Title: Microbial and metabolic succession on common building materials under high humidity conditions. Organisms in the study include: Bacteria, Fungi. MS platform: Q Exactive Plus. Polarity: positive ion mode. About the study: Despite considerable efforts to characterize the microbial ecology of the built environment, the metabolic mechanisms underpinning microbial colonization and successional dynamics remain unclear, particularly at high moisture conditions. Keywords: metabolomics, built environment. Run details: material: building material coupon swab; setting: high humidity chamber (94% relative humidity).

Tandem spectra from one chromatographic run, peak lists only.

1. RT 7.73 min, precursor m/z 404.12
MZ: 75.028 | rel: 12
MZ: 149.047 | rel: 100
MZ: 150.047 | rel: 28
MZ: 151.026 | rel: 53
MZ: 151.044 | rel: 20
MZ: 152.027 | rel: 18
MZ: 153.024 | rel: 6
MZ: 167.058 | rel: 12
MZ: 169.038 | rel: 16
MZ: 360.241 | rel: 29
MZ: 361.242 | rel: 33
MZ: 362.242 | rel: 12

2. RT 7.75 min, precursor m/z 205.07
MZ: 56.966 | rel: 23
MZ: 57.071 | rel: 23
MZ: 65.040 | rel: 4
MZ: 72.939 | rel: 4
MZ: 121.030 | rel: 15
MZ: 132.960 | rel: 5
MZ: 136.924 | rel: 19
MZ: 149.025 | rel: 100
MZ: 150.029 | rel: 6
MZ: 154.934 | rel: 31
MZ: 172.945 | rel: 17

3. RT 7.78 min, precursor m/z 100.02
MZ: 53.040 | rel: 5
MZ: 55.056 | rel: 100
MZ: 58.030 | rel: 5
MZ: 58.067 | rel: 11
MZ: 59.051 | rel: 26
MZ: 71.051 | rel: 8
MZ: 79.056 | rel: 14
MZ: 81.072 | rel: 61
MZ: 82.075 | rel: 7
MZ: 83.051 | rel: 63
MZ: 83.087 | rel: 53

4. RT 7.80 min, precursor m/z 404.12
MZ: 75.028 | rel: 17
MZ: 149.047 | rel: 100
MZ: 150.047 | rel: 29
MZ: 151.026 | rel: 46
MZ: 151.044 | rel: 19
MZ: 152.027 | rel: 10
MZ: 167.058 | rel: 14
MZ: 169.037 | rel: 9
MZ: 360.241 | rel: 37
MZ: 361.243 | rel: 40
MZ: 362.241 | rel: 13

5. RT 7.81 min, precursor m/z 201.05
MZ: 55.056 | rel: 38
MZ: 56.966 | rel: 31
MZ: 57.071 | rel: 45
MZ: 67.056 | rel: 35
MZ: 68.977 | rel: 19
MZ: 69.072 | rel: 100
MZ: 70.075 | rel: 21
MZ: 71.051 | rel: 21
MZ: 72.878 | rel: 26
MZ: 74.062 | rel: 24
MZ: 75.028 | rel: 31
MZ: 81.072 | rel: 45
MZ: 88.077 | rel: 56
MZ: 89.965 | rel: 30
MZ: 89.976 | rel: 23
MZ: 91.071 | rel: 18
MZ: 93.039 | rel: 24
MZ: 95.088 | rel: 31
MZ: 96.940 | rel: 28
MZ: 101.062 | rel: 29
MZ: 102.093 | rel: 94
MZ: 109.103 | rel: 24
MZ: 114.950 | rel: 56
MZ: 137.966 | rel: 85
MZ: 154.935 | rel: 30
MZ: 156.986 | rel: 28
MZ: 159.948 | rel: 40
MZ: 182.965 | rel: 24

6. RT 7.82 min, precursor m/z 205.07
MZ: 56.966 | rel: 13
MZ: 57.071 | rel: 23
MZ: 121.030 | rel: 6
MZ: 136.924 | rel: 6
MZ: 149.025 | rel: 100
MZ: 154.934 | rel: 17
MZ: 172.945 | rel: 19

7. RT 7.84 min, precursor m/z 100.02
MZ: 53.040 | rel: 6
MZ: 55.056 | rel: 100
MZ: 57.035 | rel: 4
MZ: 58.067 | rel: 6
MZ: 59.051 | rel: 24
MZ: 71.051 | rel: 13
MZ: 72.881 | rel: 4
MZ: 79.056 | rel: 13
MZ: 81.072 | rel: 59
MZ: 82.075 | rel: 11
MZ: 83.051 | rel: 73
MZ: 83.087 | rel: 55

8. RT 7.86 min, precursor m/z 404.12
MZ: 75.028 | rel: 13
MZ: 149.047 | rel: 100
MZ: 150.047 | rel: 34
MZ: 151.026 | rel: 57
MZ: 151.044 | rel: 14
MZ: 152.026 | rel: 15
MZ: 153.023 | rel: 11
MZ: 167.058 | rel: 15
MZ: 169.037 | rel: 9
MZ: 360.239 | rel: 24
MZ: 361.243 | rel: 26
MZ: 362.242 | rel: 12

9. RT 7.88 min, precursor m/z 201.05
MZ: 55.056 | rel: 37
MZ: 56.966 | rel: 32
MZ: 57.071 | rel: 54
MZ: 67.056 | rel: 40
MZ: 69.071 | rel: 28
MZ: 70.075 | rel: 21
MZ: 71.050 | rel: 17
MZ: 72.882 | rel: 21
MZ: 72.939 | rel: 22
MZ: 75.028 | rel: 26
MZ: 81.071 | rel: 22
MZ: 84.939 | rel: 27
MZ: 88.077 | rel: 52
MZ: 89.965 | rel: 27
MZ: 95.088 | rel: 35
MZ: 96.939 | rel: 30
MZ: 114.950 | rel: 26
MZ: 114.958 | rel: 26
MZ: 137.966 | rel: 100
MZ: 151.155 | rel: 23
MZ: 159.949 | rel: 84

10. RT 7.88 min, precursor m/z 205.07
MZ: 55.043 | rel: 6
MZ: 56.966 | rel: 13
MZ: 57.071 | rel: 13
MZ: 70.038 | rel: 5
MZ: 121.030 | rel: 13
MZ: 136.924 | rel: 27
MZ: 149.025 | rel: 100
MZ: 154.934 | rel: 47
MZ: 172.945 | rel: 10

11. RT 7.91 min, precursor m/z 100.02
MZ: 53.040 | rel: 7
MZ: 55.056 | rel: 100
MZ: 58.030 | rel: 4
MZ: 58.067 | rel: 10
MZ: 59.051 | rel: 25
MZ: 71.051 | rel: 5
MZ: 79.056 | rel: 21
MZ: 81.072 | rel: 62
MZ: 83.051 | rel: 76
MZ: 83.087 | rel: 47
MZ: 89.978 | rel: 5

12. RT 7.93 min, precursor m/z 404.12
MZ: 75.028 | rel: 15
MZ: 113.873 | rel: 4
MZ: 149.047 | rel: 100
MZ: 150.047 | rel: 32
MZ: 151.026 | rel: 64
MZ: 151.043 | rel: 18
MZ: 152.026 | rel: 15
MZ: 153.023 | rel: 12
MZ: 167.058 | rel: 11
MZ: 169.037 | rel: 12
MZ: 360.241 | rel: 24
MZ: 361.242 | rel: 22
MZ: 362.241 | rel: 6

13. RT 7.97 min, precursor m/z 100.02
MZ: 52.918 | rel: 4
MZ: 53.040 | rel: 5
MZ: 55.056 | rel: 100
MZ: 58.067 | rel: 5
MZ: 59.051 | rel: 31
MZ: 71.051 | rel: 7
MZ: 79.056 | rel: 20
MZ: 81.072 | rel: 66
MZ: 82.075 | rel: 6
MZ: 83.051 | rel: 61
MZ: 83.087 | rel: 47
MZ: 89.976 | rel: 6

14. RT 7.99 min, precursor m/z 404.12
MZ: 75.028 | rel: 6
MZ: 149.047 | rel: 100
MZ: 150.047 | rel: 27
MZ: 151.026 | rel: 48
MZ: 151.044 | rel: 17
MZ: 152.027 | rel: 13
MZ: 153.023 | rel: 5
MZ: 167.058 | rel: 13
MZ: 169.037 | rel: 5
MZ: 360.242 | rel: 24
MZ: 361.244 | rel: 30
MZ: 362.241 | rel: 16

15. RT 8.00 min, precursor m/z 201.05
MZ: 53.076 | rel: 15
MZ: 55.056 | rel: 49
MZ: 57.071 | rel: 50
MZ: 67.056 | rel: 29
MZ: 69.071 | rel: 84
MZ: 72.939 | rel: 21
MZ: 74.062 | rel: 25
MZ: 75.028 | rel: 27
MZ: 81.071 | rel: 84
MZ: 83.051 | rel: 19
MZ: 83.087 | rel: 25
MZ: 84.961 | rel: 26
MZ: 88.077 | rel: 46
MZ: 89.965 | rel: 32
MZ: 95.087 | rel: 85
MZ: 113.874 | rel: 28
MZ: 114.950 | rel: 47
MZ: 137.966 | rel: 100
MZ: 154.934 | rel: 22
MZ: 159.948 | rel: 29

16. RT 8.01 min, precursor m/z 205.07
MZ: 56.966 | rel: 19
MZ: 57.072 | rel: 20
MZ: 121.031 | rel: 15
MZ: 136.923 | rel: 21
MZ: 149.025 | rel: 100
MZ: 154.934 | rel: 30
MZ: 172.945 | rel: 18

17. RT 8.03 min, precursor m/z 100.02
MZ: 55.019 | rel: 4
MZ: 55.056 | rel: 100
MZ: 59.051 | rel: 16
MZ: 71.051 | rel: 7
MZ: 79.056 | rel: 10
MZ: 81.072 | rel: 60
MZ: 82.075 | rel: 6
MZ: 83.051 | rel: 68
MZ: 83.087 | rel: 43
MZ: 97.880 | rel: 4

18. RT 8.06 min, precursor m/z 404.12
MZ: 75.028 | rel: 19
MZ: 149.047 | rel: 100
MZ: 150.047 | rel: 49
MZ: 151.026 | rel: 85
MZ: 151.045 | rel: 18
MZ: 152.026 | rel: 19
MZ: 153.023 | rel: 16
MZ: 167.058 | rel: 8
MZ: 169.037 | rel: 17
MZ: 249.877 | rel: 4
MZ: 360.241 | rel: 28
MZ: 361.244 | rel: 48
MZ: 362.243 | rel: 20

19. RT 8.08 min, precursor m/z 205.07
MZ: 56.966 | rel: 17
MZ: 57.072 | rel: 23
MZ: 121.030 | rel: 16
MZ: 136.923 | rel: 15
MZ: 149.025 | rel: 100
MZ: 150.029 | rel: 4
MZ: 154.934 | rel: 30
MZ: 168.949 | rel: 4
MZ: 172.945 | rel: 15

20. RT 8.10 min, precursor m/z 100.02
MZ: 55.056 | rel: 100
MZ: 59.051 | rel: 14
MZ: 81.072 | rel: 47
MZ: 83.051 | rel: 75
MZ: 83.087 | rel: 49
MZ: 89.974 | rel: 9

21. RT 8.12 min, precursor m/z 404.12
MZ: 75.028 | rel: 12
MZ: 149.047 | rel: 100
MZ: 150.047 | rel: 30
MZ: 151.026 | rel: 53
MZ: 151.045 | rel: 15
MZ: 152.027 | rel: 15
MZ: 153.023 | rel: 8
MZ: 167.058 | rel: 11
MZ: 168.058 | rel: 5
MZ: 169.037 | rel: 10
MZ: 360.241 | rel: 38
MZ: 361.243 | rel: 39
MZ: 362.241 | rel: 16

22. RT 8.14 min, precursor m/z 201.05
MZ: 51.941 | rel: 15
MZ: 55.056 | rel: 46
MZ: 56.966 | rel: 36
MZ: 57.072 | rel: 66
MZ: 67.056 | rel: 21
MZ: 69.071 | rel: 28
MZ: 70.075 | rel: 22
MZ: 72.880 | rel: 24
MZ: 72.939 | rel: 27
MZ: 74.062 | rel: 20
MZ: 75.028 | rel: 44
MZ: 75.947 | rel: 20
MZ: 81.072 | rel: 25
MZ: 84.961 | rel: 22
MZ: 85.947 | rel: 29
MZ: 88.077 | rel: 45
MZ: 89.965 | rel: 30
MZ: 89.974 | rel: 24
MZ: 95.087 | rel: 52
MZ: 96.939 | rel: 28
MZ: 102.093 | rel: 29
MZ: 105.072 | rel: 21
MZ: 109.067 | rel: 20
MZ: 113.874 | rel: 25
MZ: 114.950 | rel: 36
MZ: 114.958 | rel: 27
MZ: 137.966 | rel: 100
MZ: 159.948 | rel: 25
MZ: 168.927 | rel: 23
MZ: 182.964 | rel: 21
MZ: 194.236 | rel: 27

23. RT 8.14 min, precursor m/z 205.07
MZ: 56.966 | rel: 12
MZ: 57.071 | rel: 20
MZ: 75.879 | rel: 5
MZ: 89.971 | rel: 5
MZ: 94.925 | rel: 5
MZ: 106.888 | rel: 5
MZ: 121.030 | rel: 19
MZ: 136.924 | rel: 27
MZ: 149.025 | rel: 100
MZ: 150.029 | rel: 6
MZ: 154.934 | rel: 36
MZ: 172.946 | rel: 21

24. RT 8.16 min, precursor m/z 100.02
MZ: 53.055 | rel: 7
MZ: 55.056 | rel: 100
MZ: 59.051 | rel: 20
MZ: 79.056 | rel: 14
MZ: 81.072 | rel: 54
MZ: 83.051 | rel: 57
MZ: 83.087 | rel: 45

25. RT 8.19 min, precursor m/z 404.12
MZ: 73.048 | rel: 5
MZ: 75.028 | rel: 17
MZ: 149.047 | rel: 100
MZ: 150.047 | rel: 39
MZ: 151.026 | rel: 45
MZ: 151.044 | rel: 23
MZ: 152.026 | rel: 12
MZ: 153.023 | rel: 5
MZ: 167.058 | rel: 14
MZ: 169.038 | rel: 6
MZ: 271.001 | rel: 5
MZ: 360.241 | rel: 24
MZ: 361.243 | rel: 46
MZ: 362.241 | rel: 20

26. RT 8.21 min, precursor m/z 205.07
MZ: 56.966 | rel: 15
MZ: 57.071 | rel: 21
MZ: 121.031 | rel: 15
MZ: 132.960 | rel: 4
MZ: 136.923 | rel: 16
MZ: 149.025 | rel: 100
MZ: 154.934 | rel: 26
MZ: 168.950 | rel: 4
MZ: 172.945 | rel: 17

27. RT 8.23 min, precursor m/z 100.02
MZ: 53.040 | rel: 9
MZ: 55.056 | rel: 100
MZ: 58.067 | rel: 9
MZ: 59.051 | rel: 25
MZ: 69.035 | rel: 5
MZ: 71.051 | rel: 15
MZ: 79.056 | rel: 15
MZ: 81.072 | rel: 71
MZ: 82.075 | rel: 12
MZ: 83.051 | rel: 81
MZ: 83.087 | rel: 56

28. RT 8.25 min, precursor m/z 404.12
MZ: 75.028 | rel: 9
MZ: 149.047 | rel: 100
MZ: 150.047 | rel: 43
MZ: 151.026 | rel: 53
MZ: 151.044 | rel: 18
MZ: 152.027 | rel: 17
MZ: 153.023 | rel: 5
MZ: 167.058 | rel: 9
MZ: 169.037 | rel: 14
MZ: 197.027 | rel: 4
MZ: 330.725 | rel: 4
MZ: 360.242 | rel: 35
MZ: 361.242 | rel: 37
MZ: 362.242 | rel: 16

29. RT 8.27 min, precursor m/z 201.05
MZ: 53.938 | rel: 14
MZ: 55.056 | rel: 31
MZ: 56.966 | rel: 25
MZ: 57.071 | rel: 39
MZ: 67.056 | rel: 36
MZ: 67.937 | rel: 20
MZ: 69.071 | rel: 89
MZ: 70.075 | rel: 24
MZ: 72.879 | rel: 17
MZ: 72.939 | rel: 26
MZ: 75.028 | rel: 34
MZ: 76.037 | rel: 16
MZ: 81.072 | rel: 72
MZ: 83.051 | rel: 18
MZ: 84.961 | rel: 21
MZ: 88.077 | rel: 92
MZ: 89.081 | rel: 17
MZ: 89.966 | rel: 45
MZ: 89.976 | rel: 22
MZ: 95.087 | rel: 42
MZ: 96.940 | rel: 22
MZ: 101.849 | rel: 17
MZ: 102.093 | rel: 36
MZ: 102.855 | rel: 17
MZ: 102.950 | rel: 19
MZ: 104.050 | rel: 15
MZ: 113.877 | rel: 25
MZ: 114.950 | rel: 31
MZ: 137.966 | rel: 100
MZ: 154.933 | rel: 22
MZ: 156.985 | rel: 21
MZ: 159.949 | rel: 35
MZ: 182.965 | rel: 24

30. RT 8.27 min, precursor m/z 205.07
MZ: 56.966 | rel: 8
MZ: 57.071 | rel: 17
MZ: 81.071 | rel: 6
MZ: 89.976 | rel: 5
MZ: 113.874 | rel: 7
MZ: 121.031 | rel: 6
MZ: 136.924 | rel: 16
MZ: 149.025 | rel: 100
MZ: 154.934 | rel: 22
MZ: 172.945 | rel: 9
